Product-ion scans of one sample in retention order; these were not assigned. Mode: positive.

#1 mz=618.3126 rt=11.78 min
m/z | norm. int.
:-: | :-:
121.9632 | 33
123.0414 | 39
315.0577 | 226
316.0596 | 76
317.0566 | 134
333.0662 | 980
333.1573 | 35
334.0738 | 139
335.0637 | 330
336.0674 | 47
352.0271 | 31
521.2226 | 1000
522.2258 | 201
523.2220 | 379
524.2172 | 90
577.2831 | 125
579.2841 | 35
615.5729 | 39

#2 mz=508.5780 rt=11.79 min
m/z | norm. int.
:-: | :-:
99.0928 | 52
137.1262 | 67
141.1247 | 59
163.0749 | 59
165.0532 | 52
193.0792 | 86
226.0330 | 80
256.2650 | 77
256.2949 | 67
280.1171 | 57
323.1520 | 51
333.2357 | 67
349.2773 | 64
389.2670 | 53
443.2292 | 68
455.3341 | 72
506.5748 | 112
508.5830 | 1000

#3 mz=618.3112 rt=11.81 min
m/z | norm. int.
:-: | :-:
123.0375 | 33
315.0569 | 349
316.0578 | 46
317.0558 | 131
333.0666 | 1000
334.0684 | 243
335.0645 | 485
336.0679 | 46
521.2230 | 932
522.2234 | 376
523.2189 | 328
524.2223 | 60
577.2875 | 42
578.2767 | 32
579.2900 | 33
615.5753 | 54

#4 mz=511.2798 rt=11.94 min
m/z | norm. int.
:-: | :-:
97.1025 | 52
137.0944 | 49
142.9373 | 721
167.0616 | 69
181.0794 | 49
249.1455 | 63
256.2630 | 240
274.2773 | 54
276.1687 | 61
283.2620 | 345
295.1447 | 49
352.1585 | 57
395.2243 | 50
474.4225 | 51
507.0396 | 50
507.9875 | 56
508.5821 | 1000
509.5850 | 897

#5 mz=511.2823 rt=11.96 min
m/z | norm. int.
:-: | :-:
142.9386 | 369
144.0829 | 45
177.0846 | 49
179.0697 | 47
197.1517 | 56
209.0817 | 47
256.2640 | 285
274.2670 | 74
275.2808 | 50
283.2645 | 316
284.2922 | 57
285.3412 | 48
288.1725 | 54
318.7838 | 46
345.1952 | 43
397.2236 | 44
508.5815 | 1000
509.5827 | 624

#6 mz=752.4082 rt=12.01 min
m/z | norm. int.
:-: | :-:
120.9656 | 51
127.1494 | 57
164.0151 | 53
184.0737 | 62
187.1460 | 50
339.2897 | 55
339.3279 | 49
361.2736 | 90
571.4801 | 123
609.5251 | 50
611.5297 | 60
613.5527 | 53
709.3837 | 1000
710.3779 | 517
711.3824 | 679
712.3922 | 305
713.4098 | 71
750.5845 | 617

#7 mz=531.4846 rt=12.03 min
m/z | norm. int.
:-: | :-:
121.1060 | 62
123.1150 | 64
142.9379 | 125
143.9434 | 76
251.1627 | 60
347.1811 | 56
375.1854 | 62
396.2377 | 55
403.1883 | 58
418.4043 | 89
528.2943 | 56
529.4008 | 52
531.4897 | 1000

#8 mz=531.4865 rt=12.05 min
m/z | norm. int.
:-: | :-:
124.0835 | 77
127.0792 | 123
144.9404 | 69
147.1188 | 104
193.9865 | 84
248.0238 | 63
256.1247 | 57
283.2634 | 65
284.3361 | 70
296.1583 | 55
313.0475 | 57
319.2366 | 78
384.1448 | 88
396.9608 | 68
516.2883 | 51
529.0538 | 65
531.4866 | 1000

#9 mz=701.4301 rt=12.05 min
m/z | norm. int.
:-: | :-:
80.9724 | 42
81.0715 | 53
184.0735 | 608
223.0700 | 41
237.2235 | 41
271.0331 | 38
335.2269 | 122
336.2210 | 40
337.2693 | 45
356.0724 | 50
357.0695 | 41
369.3517 | 141
370.3505 | 68
513.2606 | 43
645.3687 | 1000
646.3738 | 307
646.4811 | 40
647.3892 | 105

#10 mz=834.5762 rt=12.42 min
m/z | norm. int.
:-: | :-:
147.0398 | 93
184.0733 | 1000
255.1247 | 85
628.5413 | 135
649.5161 | 281
650.5076 | 135
650.5955 | 77
651.5159 | 81
765.5715 | 104
766.5698 | 145
767.5696 | 108
768.5212 | 107
771.4935 | 85
773.4976 | 385
774.6813 | 78
775.5050 | 81
832.5822 | 890
832.6581 | 801

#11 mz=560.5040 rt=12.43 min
m/z | norm. int.
:-: | :-:
95.0844 | 45
121.0332 | 47
163.0988 | 45
217.0520 | 38
227.1724 | 50
275.1147 | 46
277.1445 | 48
282.2831 | 36
291.3013 | 36
304.2644 | 51
356.1856 | 43
375.1577 | 43
417.2831 | 39
471.2036 | 38
557.2883 | 33
557.5159 | 39
558.4915 | 32
560.5068 | 1000

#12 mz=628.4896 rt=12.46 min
m/z | norm. int.
:-: | :-:
185.0898 | 60
225.0350 | 47
236.1503 | 77
266.2894 | 61
270.2742 | 54
271.0974 | 50
288.0807 | 48
313.1602 | 53
319.2593 | 48
383.3210 | 68
393.2929 | 48
430.0867 | 71
542.4984 | 59
560.5019 | 1000
561.4991 | 525
562.5066 | 73
563.5103 | 103
581.5020 | 51

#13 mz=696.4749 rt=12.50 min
m/z | norm. int.
:-: | :-:
139.1135 | 57
184.0777 | 264
185.0801 | 67
190.0587 | 58
237.1132 | 62
255.1466 | 48
271.1968 | 58
311.2925 | 56
337.2831 | 69
338.1776 | 46
379.2046 | 45
383.3229 | 46
449.2334 | 62
560.4949 | 1000
561.5052 | 361
562.5031 | 85
694.4832 | 52
694.6209 | 63

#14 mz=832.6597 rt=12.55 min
m/z | norm. int.
:-: | :-:
146.9843 | 76
163.0761 | 77
184.0717 | 163
269.2436 | 55
297.0902 | 53
297.2208 | 59
309.1724 | 54
648.4623 | 73
649.5114 | 140
650.5182 | 99
765.5433 | 62
766.5795 | 115
766.6192 | 66
767.5604 | 80
768.5798 | 87
773.5163 | 244
774.5125 | 101
832.6638 | 1000

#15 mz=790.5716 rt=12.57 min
m/z | norm. int.
:-: | :-:
139.1461 | 33
146.9830 | 115
184.0729 | 1000
185.0716 | 66
267.1729 | 34
309.1637 | 33
609.5147 | 48
611.5297 | 42
731.4912 | 83
732.4932 | 34
733.5159 | 240
734.5123 | 76
790.5662 | 60

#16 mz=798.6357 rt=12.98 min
m/z | norm. int.
:-: | :-:
81.0718 | 41
146.9805 | 33
164.0071 | 41
184.0738 | 1000
185.0770 | 65
629.4420 | 34
656.5731 | 47
669.4360 | 49
728.5383 | 50
729.5408 | 39
735.5462 | 84
736.5521 | 34
737.5085 | 42
794.6068 | 58
795.4988 | 48
795.5999 | 135
796.5122 | 41
796.6160 | 172

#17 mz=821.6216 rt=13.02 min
m/z | norm. int.
:-: | :-:
184.0734 | 1000
253.1076 | 96
261.1032 | 95
333.1289 | 89
573.4781 | 102
615.5982 | 106
637.5476 | 149
754.5371 | 170
755.5376 | 121
756.5370 | 91
757.5643 | 120
758.5153 | 111
759.5243 | 140
817.5747 | 124
818.6058 | 220
819.5922 | 121
819.6571 | 238
821.6249 | 186

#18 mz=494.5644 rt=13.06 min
m/z | norm. int.
:-: | :-:
137.0974 | 36
149.1252 | 24
181.0844 | 31
217.1150 | 28
225.0803 | 26
242.2802 | 41
492.0391 | 19
494.5633 | 1000

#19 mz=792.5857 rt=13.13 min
m/z | norm. int.
:-: | :-:
146.9820 | 105
184.0733 | 1000
185.0759 | 62
587.5425 | 63
589.5530 | 40
609.5171 | 56
731.4920 | 45
733.5112 | 235
734.5158 | 88
735.5300 | 134
736.5322 | 44
792.5844 | 200

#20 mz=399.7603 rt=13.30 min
m/z | norm. int.
:-: | :-:
86.0974 | 154
184.0725 | 605
214.9429 | 148
237.9953 | 265
256.0020 | 1000
264.2665 | 238
274.0181 | 384
294.1493 | 195
309.1577 | 154
312.0269 | 224
333.1482 | 330
335.1646 | 668
336.1651 | 281
355.1923 | 286
361.2440 | 159
370.2399 | 276
379.2496 | 233
388.7566 | 200

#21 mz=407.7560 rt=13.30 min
m/z | norm. int.
:-: | :-:
86.0949 | 162
163.0193 | 178
184.0737 | 185
240.0999 | 119
257.0802 | 86
274.0142 | 114
285.1139 | 87
311.1646 | 92
312.0317 | 105
327.1579 | 114
329.1783 | 87
335.1684 | 561
336.1734 | 110
337.1807 | 111
347.1884 | 142
353.1739 | 213
355.1927 | 1000
365.2041 | 91

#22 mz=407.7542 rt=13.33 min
m/z | norm. int.
:-: | :-:
86.0961 | 297
184.0849 | 209
256.0016 | 165
271.0956 | 141
290.7982 | 138
311.1637 | 144
312.0322 | 258
318.7957 | 154
327.1624 | 110
329.1715 | 216
335.1643 | 439
336.1729 | 218
337.1799 | 342
347.1847 | 222
353.1738 | 150
355.1919 | 1000
356.1933 | 325
365.1915 | 197

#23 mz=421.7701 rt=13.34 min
m/z | norm. int.
:-: | :-:
86.0977 | 180
125.0028 | 96
171.0303 | 106
181.0230 | 96
184.0724 | 97
213.0403 | 89
256.0029 | 185
270.9582 | 126
312.0286 | 128
335.1667 | 340
337.1781 | 195
339.2209 | 150
347.1873 | 89
352.9506 | 90
353.1800 | 92
355.1923 | 1000
359.1636 | 112
359.7033 | 105

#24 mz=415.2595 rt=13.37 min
m/z | norm. int.
:-: | :-:
124.9999 | 369
146.9740 | 399
163.0109 | 302
184.0755 | 405
214.9379 | 369
240.0968 | 371
311.1747 | 447
312.0319 | 345
321.2098 | 284
327.1617 | 594
329.1718 | 611
335.1626 | 1000
336.1684 | 405
339.2157 | 470
347.1921 | 544
348.1884 | 379
353.1789 | 427
357.2335 | 310

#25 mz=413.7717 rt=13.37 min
m/z | norm. int.
:-: | :-:
184.0731 | 304
189.0039 | 202
256.0024 | 587
309.1448 | 202
311.1635 | 252
312.0260 | 288
325.1485 | 271
327.1604 | 473
329.1724 | 260
330.0371 | 220
331.2097 | 434
333.1523 | 249
335.1665 | 1000
336.1731 | 300
337.1836 | 202
339.2191 | 724
347.1881 | 431
355.1981 | 244

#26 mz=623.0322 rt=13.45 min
m/z | norm. int.
:-: | :-:
86.0970 | 96
187.0042 | 85
203.1001 | 70
248.9729 | 74
287.9439 | 68
331.9575 | 97
393.9740 | 164
413.9745 | 106
415.9664 | 162
455.9824 | 168
457.9748 | 74
475.9935 | 153
477.9951 | 301
540.0038 | 719
545.1439 | 76
558.0170 | 309
600.8995 | 70
623.0269 | 1000

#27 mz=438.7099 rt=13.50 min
m/z | norm. int.
:-: | :-:
93.0444 | 99
110.0719 | 1000
120.0816 | 286
123.0436 | 164
136.0757 | 459
165.0552 | 421
182.0813 | 497
225.0994 | 107
231.1251 | 235
239.1136 | 235
249.0974 | 117
267.1083 | 312
310.1543 | 107
321.1649 | 122
384.1924 | 167
395.1989 | 137
433.2141 | 167
433.8780 | 110

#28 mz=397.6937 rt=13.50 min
m/z | norm. int.
:-: | :-:
110.0720 | 1000
120.0807 | 156
163.0188 | 111
176.0866 | 99
208.0776 | 104
225.0950 | 198
231.1237 | 97
239.1099 | 102
256.0008 | 171
267.1065 | 186
331.2129 | 109
335.1629 | 152
370.7441 | 151
381.2027 | 140
384.1882 | 169
387.8439 | 102
395.2026 | 126
395.2332 | 125

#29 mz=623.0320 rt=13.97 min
m/z | norm. int.
:-: | :-:
245.9372 | 75
268.9828 | 69
289.9444 | 116
331.9505 | 175
393.9710 | 152
395.9632 | 107
411.9873 | 58
413.9825 | 114
442.7516 | 63
455.9811 | 160
475.9890 | 240
477.9896 | 438
478.9748 | 114
540.0056 | 696
541.0061 | 131
558.0135 | 279
602.0253 | 95
623.0311 | 1000

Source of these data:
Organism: Homo sapiens
Mass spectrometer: maXis
Clinical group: cystic fibrosis
Extract: ethyl acetate and methanol
Method: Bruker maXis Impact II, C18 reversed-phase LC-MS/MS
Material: sputum
Title: Longitudinal CF Sputum Samples
MassIVE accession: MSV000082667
